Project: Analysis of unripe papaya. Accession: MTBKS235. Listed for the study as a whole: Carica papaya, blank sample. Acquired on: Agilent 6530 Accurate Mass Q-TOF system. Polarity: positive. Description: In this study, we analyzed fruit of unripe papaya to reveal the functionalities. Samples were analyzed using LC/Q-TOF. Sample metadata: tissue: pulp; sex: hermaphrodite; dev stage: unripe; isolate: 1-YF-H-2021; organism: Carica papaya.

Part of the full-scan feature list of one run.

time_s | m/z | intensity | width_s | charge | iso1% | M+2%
1716 | 199.168 | 3.0e4 | 6 | - | - | -
1716 | 111.116 | 2.0e4 | 7 | - | - | -
1733 | 496.336 | 1.4e4 | 6 | - | - | -
1735 | 231.157 | 1.5e4 | 6 | 1 | 15 | -
1744 | 304.298 | 4.1e4 | 5 | 1 | 23 | 3
1752 | 297.081 | 5.6e3 | 6 | 1 | 34 | -
1752 | 223.062 | 4.6e3 | 6 | - | - | -
1757 | 330.334 | 2.4e4 | 5 | 1 | 24 | 4
1761 | 270.314 | 4.7e3 | 8 | - | - | -
1764 | 515.363 | 5.0e3 | 7 | 1 | 24 | -
1765 | 200.199 | 4.2e3 | 6 | - | - | -
1769 | 493.350 | 8.1e3 | 7 | 1 | 19 | -
1770 | 493.852 | 4.5e3 | 7 | - | - | -
1774 | 471.338 | 1.1e4 | 7 | 2 | 52 | -
1776 | 522.353 | 6.5e3 | 6 | 1 | 33 | 10
1780 | 449.325 | 1.5e4 | 6 | 2 | 49 | -
1780 | 239.127 | 6.5e3 | 106 | - | - | -
1783 | 239.130 | 5.6e3 | 3 | - | - | -
1785 | 427.315 | 1.7e4 | 7 | 2 | 46 | -
1786 | 267.160 | 1.0e4 | 6 | 1 | 18 | -
1790 | 405.801 | 5.9e3 | 7 | - | - | -
1791 | 405.299 | 1.4e4 | 7 | - | - | -
1796 | 748.537 | 8.1e3 | 7 | 1 | 47 | 13
1802 | 337.215 | 4.8e3 | 6 | 1 | 28 | -
1803 | 704.511 | 9.0e3 | 7 | - | - | -
1803 | 404.277 | 8.4e3 | 5 | - | - | -
1803 | 418.293 | 4.9e3 | 6 | - | - | -
1809 | 660.485 | 8.1e3 | 6 | 1 | 38 | -
1816 | 616.459 | 8.6e3 | 7 | 1 | 39 | -
1816 | 402.355 | 8.3e3 | 6 | - | - | -
1822 | 572.433 | 9.7e3 | 7 | 1 | 35 | 10
1823 | 207.172 | 5.6e3 | 6 | - | - | -
1825 | 226.215 | 1.3e4 | 6 | 1 | 19 | -
1828 | 528.408 | 1.1e4 | 7 | 1 | 32 | 7
1829 | 267.171 | 6.5e3 | 6 | 1 | 20 | -
1830 | 279.230 | 1.6e4 | 6 | - | - | -
1834 | 484.382 | 1.3e4 | 7 | - | - | -
1841 | 440.356 | 1.2e4 | 7 | 1 | 33 | 8
1846 | 327.076 | 8.8e3 | 6 | 1 | 23 | -
1846 | 396.330 | 1.2e4 | 7 | 1 | 25 | -
1852 | 352.303 | 8.5e3 | 7 | - | - | -
1853 | 291.251 | 4.5e3 | 7 | 1 | 21 | -
1854 | 308.277 | 7.1e3 | 7 | 1 | 15 | -
1858 | 247.225 | 4.7e3 | 7 | - | - | -
1864 | 332.329 | 1.3e4 | 5 | 1 | 26 | -
1864 | 284.329 | 1.1e4 | 9 | 1 | 22 | -
1865 | 452.320 | 2.1e5 | 6 | 1 | 23 | 4
1865 | 435.293 | 4.9e3 | 6 | 1 | 31 | -
1870 | 295.225 | 1.6e4 | 6 | 1 | 20 | -
1870 | 277.214 | 4.8e3 | 5 | - | - | -
1873 | 311.163 | 4.3e3 | 6 | - | - | -
1885 | 358.365 | 6.8e3 | 5 | - | - | -
1886 | 295.225 | 2.1e4 | 5 | 1 | 19 | -
1886 | 277.214 | 4.5e3 | 6 | 1 | 21 | -
1888 | 399.249 | 4.2e3 | 6 | 1 | 24 | -
1894 | 298.178 | 5.7e3 | 6 | - | - | -
1897 | 295.225 | 4.3e3 | 6 | 1 | 24 | -
1902 | 330.262 | 5.6e3 | 22 | - | - | -
1907 | 460.324 | 5.6e3 | 7 | - | - | -
1908 | 465.279 | 5.1e3 | 7 | - | - | -
1913 | 326.376 | 5.1e3 | 5 | - | - | -
1913 | 259.189 | 1.2e4 | 6 | - | - | -
1918 | 373.097 | 4.6e3 | 5 | 1 | 32 | -
1919 | 297.080 | 1.0e4 | 6 | 1 | 30 | -
1919 | 371.099 | 1.9e4 | 5 | - | - | -
1919 | 223.062 | 4.9e3 | 5 | - | - | -
1919 | 389.109 | 1.3e4 | 5 | 1 | 37 | 24
1920 | 163.130 | 6.0e3 | 267 | - | - | -
1920 | 372.099 | 7.0e3 | 5 | - | - | -
1920 | 163.074 | 2.4e4 | 8 | 1 | 13 | -
1920 | 344.156 | 4.2e3 | 6 | 1 | 19 | -
1921 | 343.152 | 1.8e4 | 7 | - | - | -
1921 | 374.194 | 5.7e3 | 8 | 1 | 32 | -
1921 | 360.178 | 6.7e3 | 6 | - | - | -
1932 | 361.220 | 4.4e3 | 5 | - | - | -
1934 | 340.392 | 2.5e4 | 5 | 1 | 25 | 4
1935 | 430.386 | 6.2e3 | 7 | - | - | -
1935 | 522.246 | 5.6e3 | 5 | 1 | 34 | -
1943 | 228.231 | 5.8e4 | 6 | 1 | 15 | -
1946 | 273.183 | 1.0e4 | 6 | 1 | 23 | -
1948 | 297.241 | 6.1e3 | 11 | 1 | 25 | -
1952 | 150.026 | 9.7e3 | 6 | 1 | 16 | -
1952 | 301.139 | 6.0e3 | 7 | 1 | 24 | -
1952 | 281.164 | 5.0e3 | 7 | - | - | -
1953 | 205.085 | 7.0e4 | 6 | 1 | 13 | 2
1953 | 317.114 | 4.6e3 | 6 | 1 | 18 | -
1953 | 279.158 | 2.2e5 | 6 | 1 | 17 | -
1953 | 149.022 | 1.1e5 | 6 | - | - | -
1966 | 400.375 | 4.7e3 | 6 | 1 | 36 | -
1974 | 418.293 | 6.5e3 | 6 | - | - | -
1976 | 312.360 | 2.4e4 | 9 | 1 | 25 | -
1983 | 782.565 | 1.2e4 | 242 | - | - | -
1989 | 254.247 | 1.1e5 | 6 | 1 | 17 | 2
1990 | 370.199 | 1.8e4 | 6 | 1 | 26 | 5
2002 | 300.991 | 4.8e3 | 7 | 1 | 21 | 16
2004 | 242.246 | 7.6e3 | 11 | 1 | 19 | -
2007 | 369.123 | 5.2e3 | 7 | - | - | -
2007 | 556.439 | 4.3e3 | 7 | 1 | 33 | -
2008 | 254.246 | 1.1e4 | 8 | - | - | -
2015 | 512.412 | 5.7e3 | 7 | 1 | 31 | -
2021 | 468.388 | 6.4e3 | 7 | 1 | 35 | -
2022 | 239.127 | 7.1e3 | 332 | - | - | -
2024 | 783.568 | 5.9e3 | 234 | - | - | -
2028 | 424.361 | 8.7e3 | 7 | - | - | -
2029 | 461.284 | 4.4e3 | 6 | - | - | -
2029 | 242.246 | 4.6e3 | 6 | - | - | -
2029 | 403.231 | 9.8e4 | 5 | 1 | 20 | 4
2029 | 434.273 | 2.1e4 | 6 | 1 | 26 | -
2029 | 329.158 | 1.7e4 | 6 | 1 | 21 | -
2029 | 425.212 | 1.4e4 | 5 | 1 | 24 | 7
2029 | 361.221 | 5.0e3 | 5 | - | - | -
2029 | 441.186 | 7.8e3 | 6 | 1 | 21 | -
2033 | 306.265 | 6.0e3 | 5 | - | - | -
2033 | 171.144 | 4.3e3 | 9 | - | - | -
2034 | 380.335 | 1.3e4 | 7 | 1 | 26 | -
2034 | 289.237 | 1.1e4 | 6 | 1 | 20 | -
2034 | 363.308 | 4.3e3 | 7 | - | - | -
2037 | 336.311 | 2.4e4 | 6 | 1 | 20 | -
2037 | 319.283 | 1.1e4 | 6 | - | - | -
2037 | 280.262 | 5.2e4 | 6 | 1 | 22 | 3
2038 | 111.116 | 5.4e3 | 7 | - | - | -
2039 | 199.168 | 1.6e4 | 7 | - | - | -
2040 | 304.248 | 1.2e4 | 6 | 1 | 24 | -
2040 | 287.220 | 9.8e3 | 7 | - | - | -
2041 | 292.283 | 6.7e3 | 6 | - | - | -
2042 | 275.256 | 9.5e3 | 7 | 1 | 24 | -
2043 | 793.562 | 4.4e3 | 27 | - | - | -
2046 | 792.559 | 8.2e3 | 26 | - | - | -
2049 | 797.515 | 5.6e3 | 27 | - | - | -
2052 | 506.252 | 2.8e4 | 5 | - | - | -
2053 | 489.225 | 5.9e4 | 5 | 1 | 33 | 7
2053 | 547.278 | 1.5e4 | 5 | 1 | 42 | 10
2053 | 369.168 | 4.2e3 | 5 | - | - | -
2053 | 388.392 | 1.6e4 | 5 | 1 | 28 | -
2053 | 507.255 | 1.0e4 | 5 | 1 | 21 | -
2053 | 520.268 | 6.7e3 | 5 | - | - | -
2055 | 339.231 | 6.8e3 | 5 | 1 | 32 | -
2056 | 280.262 | 1.4e4 | 10 | - | - | -
2064 | 463.128 | 4.6e3 | 5 | - | - | -
2065 | 445.118 | 4.5e3 | 5 | - | - | -
2068 | 268.262 | 2.4e4 | 5 | 1 | 22 | 4
2069 | 784.580 | 8.3e3 | 119 | - | - | -
2069 | 758.565 | 6.6e3 | 216 | 1 | 49 | -
2071 | 340.392 | 6.1e4 | 8 | 1 | 24 | -
2071 | 785.584 | 4.3e3 | 105 | - | - | -
2077 | 352.318 | 6.4e3 | 9 | - | - | -
2087 | 177.126 | 6.8e3 | 5 | 1 | 22 | -
2087 | 357.242 | 4.6e3 | 5 | 1 | 29 | -
2100 | 350.325 | 5.0e3 | 14 | - | - | -
2106 | 902.571 | 6.0e3 | 31 | 1 | 55 | -
2110 | 256.262 | 1.0e5 | 5 | 1 | 17 | 2
2116 | 436.186 | 7.8e3 | 6 | 1 | 28 | -
2116 | 398.231 | 3.9e5 | 6 | 1 | 25 | 4
2116 | 456.283 | 2.5e4 | 6 | - | - | -
2116 | 149.022 | 2.3e4 | 6 | 1 | 10 | -
2116 | 420.212 | 9.9e3 | 6 | 1 | 31 | -
2117 | 457.287 | 8.5e3 | 6 | - | - | -
2117 | 498.294 | 4.7e3 | 6 | 1 | 47 | -
2125 | 922.010 | 2.0e4 | 1 | 1 | 21 | -
2139 | 420.317 | 2.1e4 | 55 | 1 | 19 | -
2142 | 368.423 | 5.4e5 | 7 | 1 | 27 | 4
2142 | 958.640 | 5.0e3 | 17 | - | - | -
2143 | 564.550 | 8.7e3 | 6 | - | - | -
2143 | 282.278 | 5.7e5 | 7 | 1 | 19 | 2
2143 | 172.132 | 5.6e3 | 9 | - | - | -
2144 | 563.547 | 2.1e4 | 6 | - | - | -
2145 | 179.069 | 2.3e4 | 7 | 1 | 11 | -
2145 | 291.194 | 1.9e4 | 8 | 1 | 20 | -
2145 | 161.059 | 6.2e3 | 6 | - | - | -
2147 | 391.283 | 6.2e3 | 80 | - | - | -
2150 | 716.521 | 5.1e3 | 50 | - | - | -
2153 | 922.010 | 7.8e3 | 1 | 1 | 20 | -
2153 | 471.104 | 4.3e3 | 1 | - | - | -
2153 | 415.042 | 9.2e3 | 1 | 1 | 17 | 71
2153 | 121.051 | 7.3e3 | 1 | - | - | -
2155 | 327.254 | 7.8e3 | 6 | - | - | -
2156 | 488.393 | 6.9e4 | 27 | 1 | 30 | 7
2165 | 270.277 | 1.0e4 | 7 | - | - | -
2171 | 419.314 | 7.7e4 | 57 | - | - | -
2171 | 421.320 | 4.3e3 | 27 | - | - | -
2187 | 554.172 | 5.5e3 | 5 | - | - | -
2187 | 371.099 | 4.8e3 | 5 | 1 | 35 | -
2195 | 452.385 | 4.7e3 | 7 | 1 | 34 | -
2196 | 228.194 | 2.1e4 | 7 | - | - | -
2196 | 209.157 | 5.0e3 | 7 | 1 | 18 | 17
2196 | 198.184 | 4.4e3 | 7 | - | - | -
2196 | 208.168 | 8.3e3 | 7 | - | - | -
2197 | 444.378 | 1.6e4 | 6 | - | - | -
2197 | 226.179 | 5.5e4 | 6 | 1 | 16 | -
2197 | 244.189 | 1.1e4 | 7 | - | - | -
2197 | 445.381 | 4.6e3 | 7 | - | - | -
2198 | 417.366 | 9.0e3 | 7 | - | - | -
2200 | 408.363 | 4.5e3 | 9 | - | - | -
2202 | 364.340 | 4.5e3 | 8 | 1 | 34 | -
2205 | 432.191 | 4.5e3 | 6 | 1 | 38 | -
2211 | 435.344 | 4.4e3 | 10 | - | - | -
2213 | 452.372 | 8.7e3 | 16 | 1 | 37 | -
2216 | 244.189 | 3.5e4 | 7 | 1 | 16 | 2
2216 | 198.184 | 4.8e3 | 6 | - | - | -
2216 | 228.194 | 5.0e4 | 7 | 1 | 16 | -
2216 | 444.378 | 1.5e4 | 7 | 1 | 28 | -
2216 | 208.168 | 5.1e3 | 7 | - | - | -
2217 | 226.179 | 3.4e4 | 7 | 1 | 18 | -
2217 | 417.365 | 9.2e3 | 8 | 1 | 26 | -
2228 | 760.581 | 1.6e4 | 15 | - | - | -
2229 | 678.503 | 9.0e3 | 12 | - | - | -
2229 | 761.584 | 8.3e3 | 16 | 1 | 29 | -
2237 | 817.655 | 8.4e3 | 31 | - | - | -
2239 | 816.651 | 1.6e4 | 31 | - | - | -
2268 | 284.293 | 2.1e4 | 7 | 1 | 24 | -
2282 | 363.251 | 9.3e3 | 7 | - | - | -
2284 | 228.194 | 4.5e3 | 67 | 1 | 21 | -
2288 | 310.308 | 7.8e3 | 6 | 1 | 24 | -
2289 | 936.656 | 6.7e3 | 25 | 1 | 57 | 23
2301 | 776.231 | 4.7e3 | 14 | - | - | -
2307 | 628.191 | 6.2e3 | 6 | 1 | 58 | 51
2315 | 794.575 | 5.6e3 | 13 | - | - | -
2315 | 343.282 | 4.6e3 | 8 | 1 | 37 | -
2332 | 758.218 | 5.5e3 | 233 | - | - | -
2342 | 510.413 | 1.2e4 | 23 | 1 | 35 | -
2347 | 664.454 | 2.5e4 | 42 | - | - | -
2347 | 694.493 | 6.8e3 | 38 | - | - | -
2347 | 721.503 | 1.4e4 | 42 | 1 | 55 | -
2347 | 763.515 | 7.1e3 | 41 | - | - | -
2350 | 663.451 | 5.6e4 | 40 | - | - | -
2353 | 764.529 | 4.5e3 | 40 | - | - | -
2354 | 665.457 | 6.2e3 | 40 | - | - | -
2359 | 724.569 | 4.6e3 | 15 | 1 | 58 | -
2360 | 742.581 | 7.6e3 | 16 | - | - | -
2378 | 708.476 | 7.6e3 | 14 | - | - | -
2378 | 677.430 | 5.3e4 | 14 | 1 | 46 | 12
2378 | 777.495 | 6.9e3 | 14 | - | - | -
2378 | 735.484 | 1.6e4 | 13 | 1 | 53 | -
2394 | 239.128 | 4.8e3 | 149 | - | - | -
2395 | 939.598 | 4.8e3 | 24 | 1 | 56 | -
2395 | 934.642 | 2.1e4 | 20 | 1 | 53 | 20
2409 | 607.289 | 1.0e4 | 8 | 1 | 44 | -
2414 | 759.218 | 4.2e3 | 231 | - | - | -
2417 | 371.314 | 1.3e4 | 8 | 1 | 28 | -
2425 | 422.324 | 6.3e3 | 11 | 1 | 28 | -
2425 | 392.286 | 9.8e4 | 9 | 1 | 16 | 2
2425 | 149.022 | 4.2e4 | 10 | - | - | -
2426 | 279.158 | 1.2e4 | 11 | 1 | 20 | -
2426 | 167.033 | 5.5e3 | 9 | - | - | -
2427 | 391.283 | 4.1e5 | 9 | - | - | -
2427 | 113.132 | 8.5e3 | 9 | - | - | -
2427 | 449.340 | 7.1e3 | 16 | - | - | -
2427 | 429.238 | 5.4e3 | 10 | - | - | -
2427 | 150.026 | 4.5e3 | 9 | 1 | 19 | -
2432 | 185.116 | 4.8e3 | 17 | - | - | -
2432 | 429.382 | 4.9e3 | 17 | - | - | -
2433 | 427.376 | 9.4e4 | 16 | 1 | 29 | -
2433 | 444.402 | 3.2e4 | 16 | 1 | 30 | -
2433 | 960.657 | 6.0e3 | 21 | - | - | -
2437 | 485.428 | 1.1e4 | 16 | 1 | 38 | -
2437 | 458.418 | 8.6e3 | 16 | - | - | -
2454 | 536.162 | 1.1e4 | 19 | 1 | 54 | 37
2462 | 702.209 | 4.5e3 | 10 | 1 | 66 | -
2470 | 816.618 | 7.4e3 | 24 | 1 | 53 | -
2475 | 796.522 | 6.1e3 | 52 | - | - | -
2476 | 786.595 | 6.0e3 | 31 | - | - | -
2476 | 758.567 | 3.0e5 | 25 | 1 | 44 | 18
2476 | 650.436 | 1.6e4 | 20 | 1 | 40 | -
2476 | 678.501 | 4.4e3 | 27 | 1 | 46 | 16
2477 | 690.468 | 6.0e3 | 19 | - | - | -
2480 | 339.343 | 1.6e4 | 12 | - | - | -
2481 | 338.340 | 6.6e4 | 12 | - | - | -
2487 | 716.518 | 4.4e3 | 26 | - | - | -
2487 | 784.579 | 5.8e3 | 63 | - | - | -
2494 | 878.570 | 1.2e4 | 25 | 1 | 56 | -
2494 | 575.500 | 1.0e4 | 17 | - | - | -
2497 | 516.423 | 5.6e3 | 39 | - | - | -
2499 | 780.547 | 1.1e4 | 44 | 1 | 47 | -
2522 | 782.563 | 8.6e3 | 37 | - | - | -
2523 | 783.567 | 4.4e3 | 36 | - | - | -
2558 | 110.008 | 2.5e4 | 28 | - | - | -
2558 | 127.023 | 1.3e4 | 24 | - | - | -
2558 | 111.009 | 5.3e3 | 23 | - | - | -
2558 | 225.986 | 4.4e3 | 16 | - | - | -
2559 | 223.987 | 1.3e4 | 20 | - | - | -
2559 | 151.034 | 1.6e4 | 28 | - | - | -
2560 | 168.049 | 7.4e3 | 26 | - | - | -
2560 | 224.988 | 4.5e3 | 17 | - | - | -
2561 | 112.006 | 5.0e3 | 24 | - | - | -
2561 | 182.961 | 7.2e3 | 18 | - | - | -
2572 | 198.938 | 6.1e3 | 32 | - | - | -
2578 | 125.985 | 1.2e4 | 36 | - | - | -
2579 | 84.960 | 9.5e3 | 42 | - | - | -
2584 | 143.000 | 6.9e3 | 32 | - | - | -
